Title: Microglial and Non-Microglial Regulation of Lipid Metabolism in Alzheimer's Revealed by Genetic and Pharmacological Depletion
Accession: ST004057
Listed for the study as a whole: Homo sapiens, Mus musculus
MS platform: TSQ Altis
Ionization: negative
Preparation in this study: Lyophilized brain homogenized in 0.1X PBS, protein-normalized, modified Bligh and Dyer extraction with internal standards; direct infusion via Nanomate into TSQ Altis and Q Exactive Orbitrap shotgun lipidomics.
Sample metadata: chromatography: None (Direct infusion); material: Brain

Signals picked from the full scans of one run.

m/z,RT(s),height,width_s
643.2,30,4.0e4,20
707.1,30,3.7e4,10
981.9,30,3.4e4,5
928.0,30,3.3e4,11
996.8,30,2.9e4,8
657.8,31,5.5e4,10
613.0,31,5.3e4,5
688.3,31,5.2e4,8
636.3,31,5.1e4,8
735.0,31,4.7e4,5
759.7,31,4.4e4,11
988.2,31,4.3e4,10
655.7,31,4.1e4,8
643.8,31,3.9e4,14
625.4,31,3.8e4,7
610.8,31,3.7e4,11
731.6,31,3.7e4,9
622.5,31,3.6e4,10
994.2,31,3.5e4,5
985.0,31,3.5e4,16
806.5,32,8.3e4,11
725.6,32,6.0e4,6
816.0,32,5.5e4,6
735.9,32,5.2e4,10
642.4,32,5.2e4,6
645.4,32,5.2e4,6
666.8,32,4.4e4,16
965.4,32,4.0e4,6
703.7,32,4.0e4,15
675.4,32,3.9e4,20
623.0,32,3.4e4,4
612.3,32,2.7e4,9
752.7,33,8.5e4,12
909.3,33,6.1e4,17
614.4,33,5.0e4,5
690.4,33,4.8e4,16
610.2,33,4.6e4,9
682.9,33,4.4e4,6
953.1,33,4.2e4,8
814.0,33,3.9e4,4
665.5,33,3.4e4,11
902.0,33,3.4e4,6
622.0,33,3.0e4,26
995.9,33,2.7e4,7
714.5,34,1.2e5,6
741.4,34,1.1e5,5
740.4,34,8.3e4,7
669.1,34,5.7e4,7
734.1,34,4.9e4,6
649.4,34,4.9e4,6
972.3,34,4.9e4,5
827.3,34,4.7e4,3
745.7,34,4.7e4,8
913.4,34,4.1e4,9
938.5,34,4.1e4,13
757.7,34,4.0e4,13
903.2,34,3.9e4,8
611.6,34,3.3e4,6
617.5,34,3.3e4,4
607.4,34,2.8e4,7
940.9,34,2.1e4,6
711.0,34,7.4e4,6
948.6,34,6.2e4,6
921.2,34,5.8e4,11
861.7,34,5.3e4,6
701.9,34,5.1e4,5
668.5,34,4.8e4,6
958.3,34,4.8e4,6
717.1,34,4.6e4,2
974.6,34,4.6e4,6
609.9,34,4.4e4,6
713.0,34,4.2e4,9
637.2,34,3.6e4,10
981.1,34,3.6e4,7
697.3,34,2.8e4,8
957.5,34,2.7e4,18
887.5,35,1.0e5,7
671.8,35,7.9e4,10
877.8,35,6.7e4,15
638.1,35,4.3e4,7
733.6,35,4.0e4,6
978.9,35,3.2e4,15
811.5,36,2.0e5,3
880.1,36,7.4e4,12
726.0,36,6.8e4,6
734.5,36,6.3e4,12
705.7,36,5.2e4,4
893.0,36,4.6e4,11
893.7,36,4.5e4,10
618.9,36,4.0e4,18
604.5,36,3.6e4,9
973.7,36,3.5e4,10
635.6,37,5.1e4,6
691.4,37,4.7e4,6
781.8,37,4.7e4,2
756.1,37,4.4e4,13
641.4,37,4.4e4,9
615.5,37,4.0e4,10
673.7,37,3.9e4,7
639.6,37,3.7e4,7
830.1,37,3.7e4,6
649.0,37,3.1e4,22
985.8,37,2.0e4,7
895.9,38,5.4e4,4
980.4,38,5.4e4,26
781.0,38,5.4e4,7
952.1,38,4.8e4,6
666.4,38,4.7e4,12
652.6,38,4.5e4,14
977.2,38,3.5e4,7
915.1,38,3.1e4,12
782.5,38,1.7e5,3
785.0,38,9.8e4,4
805.5,38,8.0e4,12
753.3,38,5.0e4,6
909.5,38,4.8e4,5
700.8,39,8.2e4,9
857.1,39,7.4e4,6
880.6,39,6.8e4,5
843.7,39,5.0e4,10
636.8,39,5.0e4,14
943.4,39,4.2e4,15
651.9,39,4.1e4,8
905.5,39,3.5e4,11
951.3,39,3.5e4,5
917.0,39,3.3e4,7
991.4,39,2.8e4,10
988.8,39,2.4e4,9
856.3,40,1.2e5,4
743.7,40,8.6e4,8
853.5,40,8.1e4,13
779.8,40,6.9e4,9
741.8,40,6.6e4,14
627.5,40,5.4e4,8
638.9,40,5.4e4,4
626.6,40,5.3e4,6
683.2,40,5.2e4,10
689.3,40,4.6e4,13
654.8,40,4.5e4,18
978.1,40,4.3e4,17
955.6,40,4.2e4,7
804.4,41,1.7e5,4
876.9,41,6.6e4,6
895.3,41,6.1e4,11
731.4,41,5.7e4,10
662.0,41,5.7e4,8
719.8,41,5.7e4,8
711.1,41,4.5e4,4
980.0,41,4.1e4,12
634.9,41,3.8e4,14
797.9,41,3.5e4,5
872.4,42,1.3e5,11
759.3,42,5.8e4,16
663.5,42,4.7e4,4
704.8,42,4.3e4,5
965.8,42,4.1e4,6
647.4,42,3.9e4,22
917.9,42,3.3e4,4
932.8,42,3.2e4,6
672.3,42,3.0e4,6
811.8,42,1.0e5,6
604.3,42,6.9e4,17
972.3,42,5.8e4,4
646.4,42,5.2e4,12
960.0,42,5.2e4,12
675.8,42,4.5e4,13
661.0,42,4.0e4,7
924.8,42,3.1e4,7
975.1,42,2.8e4,6
760.4,43,9.2e4,9
605.1,43,6.1e4,11
982.7,43,5.8e4,5
914.3,43,5.2e4,14
640.5,43,5.1e4,10
610.3,43,4.7e4,6
942.1,43,4.4e4,9
900.2,43,4.3e4,6
956.3,43,3.7e4,5
734.2,44,7.4e4,4
648.6,44,4.0e4,10
802.1,44,2.8e4,8
696.5,45,7.2e4,6
608.1,45,5.5e4,10
988.3,45,5.5e4,3
897.4,45,5.4e4,14
972.7,45,5.0e4,3
950.6,45,4.9e4,18
958.0,45,4.2e4,14
934.9,45,3.6e4,16
993.3,45,3.5e4,10
985.4,45,3.4e4,5
993.9,45,3.2e4,6
640.2,46,6.4e4,6
827.4,46,6.0e4,15
755.6,46,5.9e4,9
643.6,46,5.0e4,6
652.2,46,4.9e4,6
626.4,46,4.9e4,10
616.8,46,4.2e4,4
942.6,46,3.8e4,7
991.2,46,3.7e4,5
971.8,46,3.1e4,16
702.5,47,2.8e5,5
758.8,47,7.8e4,6
666.1,47,6.7e4,3
754.8,47,4.4e4,8
644.3,47,3.4e4,2
870.3,48,1.0e5,6
680.2,48,8.0e4,8
891.8,48,5.5e4,10
633.9,48,4.5e4,6
741.1,48,4.5e4,11
649.5,48,4.5e4,9
872.9,48,4.1e4,10
940.7,48,3.8e4,11
985.9,48,3.6e4,4
998.9,48,2.8e4,6
968.9,48,2.7e4,10
872.4,49,1.0e5,6
805.9,49,5.7e4,6
929.1,49,4.9e4,6
896.8,49,3.1e4,5
706.3,50,6.2e4,14
636.2,50,5.3e4,6
670.5,50,5.1e4,10
975.4,50,4.1e4,23
925.8,50,2.6e4,14
731.8,51,6.5e4,8
735.1,51,6.1e4,6
677.2,51,5.6e4,18
663.6,51,4.9e4,4
961.1,51,4.4e4,10
656.8,51,4.4e4,6
967.2,51,3.5e4,3
963.7,51,3.2e4,7
984.9,51,3.2e4,5
721.8,51,7.6e4,6
606.1,51,7.1e4,5
667.6,51,5.9e4,6
829.9,51,5.4e4,10
909.3,51,5.3e4,4
669.4,51,5.1e4,14
682.3,52,8.1e4,18
916.5,52,7.5e4,6
674.7,52,5.4e4,10
985.4,52,3.4e4,3
953.9,52,2.6e4,5
758.4,53,7.9e4,18
651.5,53,5.0e4,18
646.0,53,4.9e4,6
611.9,53,4.5e4,12
942.1,53,3.7e4,6
685.5,54,1.0e5,6
657.9,54,8.9e4,7
955.0,54,4.1e4,8
625.4,54,4.1e4,10
939.0,54,4.0e4,7
978.0,54,3.1e4,9
689.3,55,8.3e4,5
783.1,55,7.4e4,8
986.6,55,7.0e4,21
672.5,55,5.2e4,10
718.4,55,1.1e5,13
759.8,55,6.5e4,9
994.8,55,6.2e4,6
695.7,55,6.1e4,17
702.9,56,6.8e4,6
918.4,57,7.8e4,15
627.8,57,6.0e4,11
662.0,57,4.3e4,6
640.5,58,4.3e4,5
